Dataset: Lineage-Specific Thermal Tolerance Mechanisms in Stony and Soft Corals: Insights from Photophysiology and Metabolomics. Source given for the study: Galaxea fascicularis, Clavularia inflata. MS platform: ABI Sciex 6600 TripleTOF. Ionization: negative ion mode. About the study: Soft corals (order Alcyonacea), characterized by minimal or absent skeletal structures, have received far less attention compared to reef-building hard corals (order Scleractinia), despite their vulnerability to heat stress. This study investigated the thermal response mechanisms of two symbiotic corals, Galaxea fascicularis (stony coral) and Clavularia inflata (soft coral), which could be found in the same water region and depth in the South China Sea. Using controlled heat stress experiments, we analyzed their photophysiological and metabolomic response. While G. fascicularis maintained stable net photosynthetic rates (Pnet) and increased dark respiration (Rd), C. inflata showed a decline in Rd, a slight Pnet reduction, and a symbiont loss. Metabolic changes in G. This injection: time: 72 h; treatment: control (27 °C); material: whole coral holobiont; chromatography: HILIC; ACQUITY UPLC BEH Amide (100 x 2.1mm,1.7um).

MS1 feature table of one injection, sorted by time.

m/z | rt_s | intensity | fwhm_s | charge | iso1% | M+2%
106.041 | 675 | 1.1e7 | 8 | - | - | -
99.020 | 675 | 9.0e6 | 21 | - | - | -
108.020 | 676 | 5.4e6 | 13 | - | - | -
89.014 | 678 | 4.7e6 | 7 | - | - | -
79.030 | 679 | 9.0e6 | 10 | - | - | -
128.967 | 679 | 8.9e6 | 11 | - | - | -
82.041 | 679 | 4.3e6 | 9 | - | - | -
90.010 | 681 | 8.0e6 | 10 | - | - | -
109.004 | 682 | 6.5e6 | 12 | - | - | -
82.041 | 682 | 4.1e6 | 6 | - | - | -
85.007 | 683 | 1.5e6 | 3 | - | - | -
99.020 | 686 | 8.0e6 | 7 | - | - | -
90.010 | 686 | 8.0e6 | 5 | - | - | -
109.004 | 690 | 6.1e6 | 13 | - | - | -
128.968 | 691 | 9.8e6 | 14 | - | - | -
118.005 | 691 | 7.8e6 | 63 | - | - | -
108.020 | 691 | 4.6e6 | 5 | - | - | -
103.015 | 694 | 1.0e7 | 4 | - | - | -
106.041 | 695 | 1.1e7 | 15 | - | - | -
93.009 | 695 | 8.9e6 | 19 | - | - | -
90.010 | 696 | 8.2e6 | 9 | - | - | -
99.020 | 697 | 8.0e6 | 7 | - | - | -
106.041 | 698 | 1.1e7 | 4 | - | - | -
108.020 | 700 | 4.6e6 | 3 | - | - | -
79.030 | 701 | 8.1e6 | 18 | - | - | -
82.041 | 702 | 3.9e6 | 13 | - | - | -
117.929 | 702 | 2.8e6 | 46 | - | - | -
89.014 | 703 | 4.6e6 | 27 | - | - | -
106.041 | 706 | 9.7e6 | 5 | - | - | -
128.967 | 706 | 9.4e6 | 5 | - | - | -
99.020 | 706 | 8.2e6 | 9 | - | - | -
90.010 | 706 | 7.8e6 | 4 | - | - | -
118.005 | 706 | 7.7e6 | 14 | - | - | -
109.004 | 706 | 6.4e6 | 11 | - | - | -
91.030 | 706 | 1.3e7 | 7 | - | - | -
79.030 | 706 | 8.2e6 | 5 | - | - | -
91.030 | 710 | 1.2e7 | 4 | - | - | -
106.041 | 710 | 9.9e6 | 4 | - | - | -
99.020 | 712 | 7.7e6 | 3 | - | - | -
90.010 | 712 | 7.6e6 | 6 | - | - | -
128.968 | 714 | 9.3e6 | 6 | - | - | -
106.041 | 714 | 9.2e6 | 4 | - | - | -
117.929 | 714 | 2.6e6 | 5 | - | - | -
103.015 | 715 | 1.1e7 | 5 | - | - | -
99.020 | 718 | 8.2e6 | 7 | - | - | -
103.015 | 719 | 1.2e7 | 11 | - | - | -
